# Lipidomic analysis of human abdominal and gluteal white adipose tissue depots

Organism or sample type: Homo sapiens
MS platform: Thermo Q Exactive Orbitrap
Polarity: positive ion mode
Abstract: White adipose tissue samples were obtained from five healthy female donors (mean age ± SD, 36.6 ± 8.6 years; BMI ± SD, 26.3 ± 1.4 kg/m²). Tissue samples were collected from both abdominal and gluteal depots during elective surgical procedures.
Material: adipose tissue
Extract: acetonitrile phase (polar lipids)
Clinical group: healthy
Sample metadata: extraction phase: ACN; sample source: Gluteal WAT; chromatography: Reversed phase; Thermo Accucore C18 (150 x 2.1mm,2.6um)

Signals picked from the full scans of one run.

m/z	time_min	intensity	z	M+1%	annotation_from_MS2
260.2589	1.02	6.9e6	-	-	C15H34NO2+
441.7887	1.02	5.4e6	2	54
498.8047	1.02	2.9e6	2	54
393.2865	1.06	1.7e7	-	-
376.2598	1.06	7.1e6	-	-	C21H34N3O3+
329.0055	1.06	2.0e6	-	-
327.0084	1.06	1.8e6	-	-
384.7726	1.06	1.7e6	2	53
318.1917	1.06	9.6e5	-	-
274.2745	1.11	1.0e9	1	17
318.3007	1.11	3.9e7	1	19
459.2475	1.11	1.3e7	1	23
318.2815	1.11	1.2e7	1	18
286.1442	1.11	1.1e7	1	20	Piperine, C17H19NO3 [M+H]+
475.2214	1.11	7.7e6	-	-
437.1942	1.11	5.3e6	1	39
453.1683	1.11	4.4e6	1	21
649.3856	1.11	3.2e6	-	-
317.2853	1.11	2.8e6	-	-
322.2379	1.11	2.5e6	-	-
419.7755	1.11	1.9e6	2	49
296.2562	1.11	1.3e6	-	-
256.2634	1.11	1.1e6	-	-
425.7756	1.11	9.8e5	2	50
850.5428	1.11	8.2e5	1	45
461.3274	1.11	8.0e5	-	-
816.5682	1.11	6.6e5	-	-
463.8021	1.11	6.3e5	2	43
460.2701	1.15	6.0e7	1	28	C26H38NO6+
415.2122	1.15	5.4e7	1	26
432.2389	1.15	3.9e7	1	26
454.2920	1.15	3.3e7	1	28	C23H40N3O6+
381.2026	1.15	7.7e6	-	-	C19H29N2O6+
486.2665	1.15	4.0e6	-	-
446.2545	1.15	3.1e6	-	-	C25H36NO6+
567.3648	1.15	1.7e6	-	-
281.1385	1.15	1.7e6	-	-	C15H21O5+
274.2946	1.15	1.6e6	-	-
458.2350	1.15	1.5e6	-	-
728.5165	1.15	1.1e6	1	35
260.2225	1.15	9.7e5	1	24
772.5425	1.15	6.4e5	1	41
312.1598	1.19	1.9e6	-	-
274.2870	1.19	1.6e6	-	-
684.4904	1.19	1.3e6	1	45
316.2852	1.19	6.6e5	-	-
640.4639	1.24	1.7e6	1	35
425.3170	1.28	1.3e8	1	30	C27H41N2O2+
290.2694	1.28	1.2e8	1	17	C16H36NO3+
272.2591	1.28	9.9e6	1	15	C16H34NO2+
387.1938	1.28	4.4e6	1	20
432.2516	1.28	3.3e6	1	25
596.4378	1.28	1.8e6	1	33
288.2539	1.28	1.2e6	1	18
343.2961	1.28	1.0e6	-	-	C19H39N2O3+
307.2485	1.28	9.9e5	-	-	C16H35O5+
254.2483	1.28	9.6e5	-	-	C16H32NO+
409.1757	1.28	9.3e5	-	-
316.2656	1.28	8.7e5	-	-
404.2201	1.28	7.8e5	-	-
552.4117	1.32	1.8e6	1	29
508.3857	1.32	1.6e6	1	23	C26H54NO8+
392.3532	1.32	6.3e5	-	-
464.3592	1.37	1.3e6	1	27
288.2904	1.37	8.3e5	1	18	C17H38NO2+
327.0786	1.37	6.9e5	-	-
253.1803	1.37	6.7e5	-	-	C15H25O3+
304.3003	1.41	3.6e6	1	24	C21H38N [M]+
420.3328	1.41	7.8e5	1	23
294.2069	1.51	1.2e7	1	19	C17H28NO3+
322.2382	1.51	7.8e6	1	20
277.1804	1.51	1.5e6	-	-
365.1366	1.55	8.1e5	-	-
388.2125	1.55	6.9e5	-	-
346.3321	1.64	2.7e6	1	21
267.1961	1.64	7.0e5	1	16	C16H27O3+
302.3056	1.68	4.6e7	1	19
358.2019	1.68	3.4e6	1	23	C21H28NO4+
313.1440	1.68	2.8e6	-	-
335.1259	1.68	2.7e6	-	-
351.1000	1.68	1.7e6	-	-
346.3133	1.68	9.5e5	1	25
256.3004	1.68	8.1e5	-	-
288.2540	1.73	4.8e6	1	17	Lauryl diethanolamide, C16H33NO3 [M+H]+
672.3870	1.73	1.4e6	-	-
310.2358	1.73	1.1e6	-	-
677.3423	1.73	8.0e5	-	-
258.2798	1.82	6.7e6	1	17
608.3918	1.82	7.2e5	-	-
267.1726	1.86	5.4e6	1	13	C12H28O4P+
301.1416	1.91	1.3e7	1	17
318.3009	1.91	7.8e6	1	19	C18H40NO3+
279.1598	1.91	7.8e6	1	18	C16H23O4+
324.2176	1.91	3.3e6	1	19	C18H30NO4+
317.1157	1.91	1.6e6	-	-
300.2905	1.91	1.1e6	1	17
420.3847	1.91	9.4e5	-	-
468.3909	1.91	7.3e5	1	28
399.2517	1.95	1.7e6	-	-	C18H40O7P+
371.3276	1.95	6.9e5	1	22	C21H43N2O3+
332.3319	2.13	2.4e6	1	25	C23H42N [M]+
273.2545	2.13	6.5e5	-	-	C15H33N2O2+
288.2541	2.21	1.2e6	-	-	C16H34NO3+
678.4805	2.21	9.8e5	1	39
634.4541	2.26	1.7e6	1	36	Nonoxynol-9, C33H60O10 [M+NH4]+
494.3256	2.26	8.9e5	1	27
590.4277	2.35	2.2e6	1	34
544.3414	2.35	2.0e6	1	32	LPC 20:4, C28H50NO7P [M+H]+
425.2156	2.35	8.0e5	-	-
403.2337	2.35	7.0e5	-	-
258.2434	2.39	3.8e6	1	16	C15H32NO2+
546.4015	2.39	2.6e6	1	32	C29H56NO8+
502.3752	2.48	2.6e6	1	31	C27H52NO7+
502.2943	2.48	1.8e6	1	28
368.2803	2.48	9.8e5	1	24	C21H38NO4+
520.3412	2.52	5.5e6	1	28	LPC 18:2, C26H50NO7P [M+H]+
326.3787	2.52	3.8e6	1	24
458.3488	2.52	2.6e6	1	27
398.2336	2.57	2.5e6	1	25
644.4959	2.57	1.0e6	1	37
423.3015	2.57	9.8e5	1	33
414.3224	2.61	1.6e6	1	26
600.4695	2.61	1.4e6	1	35
478.2941	2.61	1.2e6	1	26	LPE 18:2, C23H44NO7P [M+H]+
330.3372	2.66	3.6e6	1	21	C20H44NO2+
370.2959	2.66	1.1e6	1	21	C21H40NO4+
396.3117	2.66	9.2e5	1	25
284.3318	2.66	8.7e5	1	19
410.2911	2.66	8.1e5	-	-
343.2039	2.66	7.9e5	-	-	C18H32O4P+
398.3274	2.70	1.8e6	1	24
556.4432	2.70	1.7e6	1	32
688.5221	2.75	7.7e5	-	-
644.4958	2.79	1.4e6	1	36
356.3530	2.79	1.1e6	1	26
746.4601	2.84	4.1e6	1	44
448.4159	2.84	2.2e6	1	32	C29H54NO2+
468.3906	2.84	2.1e6	1	26
751.4158	2.84	1.9e6	1	44
774.4913	2.84	1.1e6	1	50
767.3879	2.84	7.6e5	-	-
286.3110	2.84	6.6e5	-	-
600.4693	2.88	1.7e6	1	30	C30H66NO10+
496.4219	2.88	6.2e5	1	32
424.3640	2.92	3.2e6	1	23	C22H50NO6+
556.4429	2.92	2.5e6	1	30
730.4651	2.97	2.1e7	1	45	C40H64N3O9+
735.4201	2.97	1.0e7	1	45
751.3932	2.97	5.8e6	1	45
758.4959	2.97	5.7e6	1	47
402.3586	2.97	1.8e6	1	25
399.1789	2.97	7.6e5	-	-
746.5636	2.97	7.4e5	1	42
259.1696	2.97	7.4e5	-	-
512.4170	3.01	2.8e6	1	30	C26H58NO8+
702.5377	3.01	1.1e6	1	37	C35H76NO12+
372.3479	3.01	1.0e6	1	25	C22H46NO3+
380.3378	3.01	8.6e5	-	-
468.3907	3.10	2.6e6	1	27
658.5116	3.10	1.6e6	1	39	C33H72NO11+
530.3487	3.15	2.6e7	1	35
502.3175	3.15	2.2e7	1	32	C29H44NO6+
485.2909	3.15	1.3e7	1	32	C29H41O6+
507.2728	3.15	4.1e6	1	32
556.3451	3.15	3.4e6	1	34
523.2469	3.15	3.1e6	1	32
614.4849	3.15	2.0e6	1	35
516.3333	3.15	1.5e6	-	-
528.3139	3.15	1.5e6	-	-
555.3487	3.15	8.0e5	-	-
337.2014	3.15	7.1e5	-	-	C19H29O5+
350.3270	3.15	7.1e5	1	22
570.4587	3.24	2.8e6	1	31	C29H64NO9+
380.3378	3.24	1.2e6	1	23
463.1318	3.24	1.1e6	-	-
496.3410	3.28	1.2e7	1	26	LPC 16:0, C24H50NO7P [M+H]+
383.2048	3.28	5.6e6	1	20
336.3266	3.28	2.0e6	1	22	C22H42NO+
376.3191	3.28	1.7e6	-	-
399.3954	3.28	1.0e6	-	-
529.4004	3.33	2.8e7	1	29	C32H53N2O4+
526.4325	3.33	3.2e6	1	29
528.3943	3.33	1.8e6	-	-
551.3823	3.33	1.1e6	-	-
522.3565	3.37	4.5e6	1	29	LPC 18:1, C26H52NO7P [M+H]+
733.3829	3.37	2.0e6	1	49
374.3032	3.37	1.8e6	-	-
397.3793	3.37	8.8e5	-	-
319.2845	3.37	7.7e5	-	-
336.3112	3.37	6.7e5	-	-
712.4546	3.42	3.1e7	1	41
717.4097	3.42	5.6e6	1	43
352.3212	3.42	4.0e6	1	25
482.4058	3.42	3.9e6	1	28
259.1693	3.42	3.7e6	-	-
740.4833	3.42	2.9e6	1	50
714.4699	3.46	1.5e9	1	45
719.4240	3.46	1.6e8	1	44
742.5000	3.46	1.2e8	1	48
735.3980	3.46	5.8e7	1	43
473.1925	3.46	2.1e7	1	25
307.1290	3.46	1.5e7	1	16
728.4842	3.46	9.3e6	1	51
529.2552	3.46	8.8e6	1	32
585.3177	3.46	7.5e6	-	-
378.2495	3.46	1.5e6	1	24	C18H36NO7+
487.3533	3.46	1.2e6	1	35
787.4111	3.46	1.1e6	-	-
438.3796	3.51	5.5e6	1	28	C23H52NO6+
480.3095	3.51	1.0e6	1	31	LPE 18:1, C23H46NO7P [M+H]+
756.5186	3.51	9.0e5	-	-
406.2809	3.55	3.3e6	-	-	C20H40NO7+
654.3330	3.60	2.1e6	1	36
730.4635	3.60	1.2e6	1	46
682.3644	3.60	9.2e5	1	35
672.5274	3.60	6.9e5	1	36
394.3535	3.64	2.1e6	1	18	C21H48NO5+
315.2536	3.64	7.8e5	-	-	Dibutyl sebacate, C18H34O4 [M+H]+
309.3271	3.69	1.1e6	1	22
628.5010	3.69	9.3e5	1	36
480.3463	3.73	2.2e6	1	26	C24H51NO6P+
485.3615	3.78	2.8e6	1	31
427.3583	3.78	1.6e6	1	31
584.4748	3.78	1.3e6	1	32
430.3903	3.78	1.0e6	1	26	C25H52NO4+
508.4376	3.78	7.3e5	-	-
445.3689	3.78	6.7e5	-	-	C29H49O3+
440.4110	3.82	3.7e6	1	29	C27H54NO3+
471.4534	3.82	6.6e5	1	30
358.3687	3.87	2.5e6	1	23
540.4485	3.87	1.6e6	1	30
482.3622	3.87	6.4e5	1	27	C24H53NO6P+
438.2991	3.91	1.2e6	-	-	C21H45NO6P+
404.3018	3.96	1.7e7	1	23	C21H42NO6+
409.2569	3.96	8.0e6	1	22
432.3330	3.96	6.4e6	1	26
271.1910	3.96	3.5e6	1	18	C15H27O4+
425.2309	3.96	2.9e6	1	22
496.4221	3.96	2.0e6	1	29
412.3907	4.00	1.1e6	-	-	C24H50N3O2+
628.5009	4.05	7.4e5	-	-	C32H70NO10+
452.3958	4.09	3.4e6	1	27
515.2913	4.09	3.4e6	1	25
263.0087	4.09	7.2e5	-	-
300.2904	4.18	2.6e6	1	20	NAE 16:0, C18H37NO2 [M+H]+
408.3694	4.18	1.1e6	1	24
430.3904	4.22	2.6e6	1	29
400.3797	4.22	1.3e6	1	27
371.1023	4.31	1.0e6	-	-
554.1777	4.36	2.8e6	1	47
383.2048	4.40	5.4e6	-	-
515.2913	4.40	4.7e6	1	25
532.3180	4.40	1.2e6	-	-
407.2844	4.45	6.3e5	-	-
728.4859	4.54	1.0e6	-	-
733.4413	4.54	1.0e6	-	-
524.3726	4.58	6.6e6	1	29	LPC 18:0, C26H54NO7P [M+H]+
692.3105	4.68	2.8e6	1	31
697.2658	4.68	9.0e5	-	-
720.3419	4.68	7.8e5	-	-
482.3257	4.72	8.1e5	-	-
499.4848	4.85	1.1e6	1	34
738.3895	4.85	8.1e5	-	-
902.3967	4.94	3.1e6	1	56
362.2987	4.94	1.4e6	2	47
885.3694	4.94	1.3e6	1	57
930.4279	4.94	9.3e5	-	-
723.5897	4.99	6.7e5	1	43
340.2854	5.03	2.4e6	2	48
679.5637	5.03	6.9e5	1	44
725.5223	5.16	6.6e5	2	85
692.3103	5.21	3.0e6	-	-
697.2656	5.21	1.0e6	-	-
468.4422	5.25	1.4e6	1	33
681.4961	5.25	1.1e6	2	80
703.5094	5.25	9.0e5	2	70
659.4829	5.29	1.4e6	2	73
628.1960	5.34	4.8e6	1	56
565.4053	5.34	6.4e5	-	-	C40H53O2+
615.4567	5.38	1.8e6	2	67
637.4698	5.38	1.6e6	2	74
284.2953	5.43	1.7e6	1	19
918.6221	5.47	8.2e6	1	62
923.5773	5.47	6.5e6	1	61
939.5510	5.47	3.1e6	1	61
946.6530	5.47	2.1e6	1	65
593.4436	5.47	2.0e6	2	68
571.4305	5.52	1.9e6	2	59
328.3216	5.52	1.8e6	-	-
463.3193	5.52	1.5e6	-	-
423.3271	5.52	7.2e5	1	36	C29H43O2+
413.2672	5.60	1.6e7	1	27
436.3432	5.60	1.1e7	1	29
429.2413	5.60	3.2e6	1	26
540.4276	5.60	2.6e6	1	32	C31H58NO6+
549.4173	5.60	1.8e6	2	58
527.4043	5.65	1.3e6	2	76
391.2851	5.69	2.3e7	1	27
361.2228	5.69	4.8e6	1	20	Tributyl citrate, C18H32O7 [M+H]+
746.4603	5.69	2.3e6	1	42
279.1597	5.69	1.2e6	1	15	C16H23O4+
357.1478	5.69	6.9e5	-	-
510.4531	5.74	1.3e6	1	35
751.4156	5.74	1.3e6	1	50
476.3302	5.74	1.2e6	1	30
505.3910	5.74	1.1e6	2	56
459.3034	5.74	8.3e5	1	29
554.4794	5.74	6.9e5	1	32
371.3164	5.78	1.1e7	1	23	Di(2-ethylhexyl) adipate, C22H42O4 [M+H]+
393.2986	5.78	7.7e6	1	22
416.3743	5.78	4.9e6	1	26
388.3431	5.78	1.5e6	1	23	C22H42O4 [M+NH4]+
483.3783	5.78	7.8e5	2	52
409.2725	5.82	7.6e5	1	25
451.3194	5.87	3.4e7	1	26
473.3014	5.87	1.7e7	1	26
496.3774	5.87	1.3e7	1	27
489.2754	5.87	1.3e6	-	-
522.3737	5.87	8.7e5	-	-
504.3615	6.00	1.0e6	1	31
463.3793	6.05	1.2e6	-	-	C29H51O4+
478.1792	6.05	6.5e5	1	38
934.6425	6.09	2.7e6	1	63
955.5715	6.09	1.3e6	1	61
939.5977	6.09	9.9e5	-	-
368.4259	6.18	4.0e6	1	27
702.2153	6.22	5.4e6	1	63
354.3011	6.31	1.2e6	2	50
441.2987	6.35	2.1e6	1	29
464.3750	6.40	1.0e6	1	32
713.4624	6.49	1.7e6	-	-
718.4179	6.49	1.3e6	-	-
565.4057	6.49	1.2e6	1	43	Canthaxanthin (Euglenanone), C40H52O2 [M+H]+
734.3919	6.49	6.9e5	1	52
419.3166	6.53	1.8e6	1	26	C26H43O4+
259.1698	6.53	1.4e6	-	-
712.4540	6.53	6.5e5	-	-
503.3298	6.58	1.9e6	-	-
548.3879	6.58	9.8e5	-	-
312.3268	6.80	8.7e5	1	22
455.3143	6.89	7.8e5	1	31
338.3423	6.93	3.3e6	1	24
433.3325	6.93	7.0e5	1	27
493.3513	6.97	2.3e6	1	29
516.4273	7.02	2.0e6	1	33	C29H54O6 [M+NH4]+
488.3959	7.06	3.3e6	1	28
552.1981	7.15	1.8e6	1	47
776.2339	7.20	4.5e6	1	73
568.4586	7.20	1.3e6	1	35	C33H62NO6+
673.5293	7.20	7.9e5	1	37	SM 32:2;O2, C37H73N2O6P [M+H]+
447.3479	7.37	3.5e6	1	32
492.4060	7.37	2.2e6	1	32
469.3301	7.42	4.9e6	1	32
485.3041	7.46	1.1e6	1	33
469.3661	7.64	2.3e6	1	36
429.3738	7.64	1.6e6	1	36	C29H49O2+
483.3457	7.86	6.4e5	1	30
540.4276	8.08	7.7e5	1	32
516.4271	8.17	8.2e6	1	32	C29H54O6 [M+NH4]+
521.3824	8.17	7.1e6	1	34	C29H54O6 [M+Na]+
902.5768	8.17	5.6e6	1	53	PI 38:5, C47H81O13P [M+NH4]+
850.2526	8.17	4.6e6	1	79
544.4583	8.17	4.3e6	1	34	C31H58O6 [M+NH4]+
876.5611	8.17	3.0e6	1	51
537.3564	8.17	2.4e6	1	31	C29H54KO6+
907.5321	8.17	1.2e6	1	55	C47H81O13P [M+Na]+
625.5203	8.17	1.0e6	1	40	C41H69O4+
885.5501	8.17	9.7e5	1	47	C47H81O13P [M+H]+
881.5163	8.17	7.2e5	1	51
599.5047	8.17	7.0e5	-	-
929.5140	8.17	6.2e5	1	51
429.3736	8.26	1.6e6	1	28	C29H49O2+
626.2166	8.35	2.2e6	1	56
675.5447	8.39	1.7e7	1	42	SM 32:1;O2, C37H75N2O6P [M+H]+
830.5705	8.39	1.8e6	1	48
678.5079	8.39	7.4e5	1	44	PC 28:0, C36H72NO8P [M+H]+
704.5234	8.44	3.7e6	1	42	PC 30:1, C38H74NO8P [M+H]+
754.5391	8.44	1.8e6	1	46
697.5265	8.44	1.1e6	1	40	C37H75N2NaO6P+
701.5602	8.53	2.3e7	1	43	SM 34:2;O2, C39H77N2O6P [M+H]+
760.5130	8.53	2.4e6	1	44	PS 34:2, C40H74NO10P [M+H]+
553.3909	8.53	2.2e6	1	33
723.5420	8.53	1.7e6	1	47	C39H77N2NaO6P+
531.4088	8.53	1.7e6	1	35
955.7582	8.57	3.5e6	1	62
950.8030	8.57	2.2e6	1	62
933.7761	8.57	9.6e5	1	65
730.5392	8.66	1.1e7	1	46	C40H77NO8P+
752.5210	8.66	6.4e5	1	47	C40H76NO8P [M+Na]+
806.5703	8.71	6.4e6	1	50	C46H81NO8P+
756.5549	8.75	2.2e7	1	48
786.5286	8.75	1.3e6	1	49	PS 36:3, C42H76NO10P [M+H]+
1194.8200	8.79	7.8e5	1	76
759.5897	8.89	1.8e6	1	46
570.5481	8.89	8.2e5	1	40
780.5548	8.97	9.6e6	1	49	C44H78NO8P [M+H]+
677.5603	8.97	6.7e5	1	45	SM 32:0;O2, C37H77N2O6P [M+H]+
689.5603	9.11	1.1e7	1	42
711.5421	9.11	7.6e5	1	40
718.5392	9.15	2.6e6	1	44
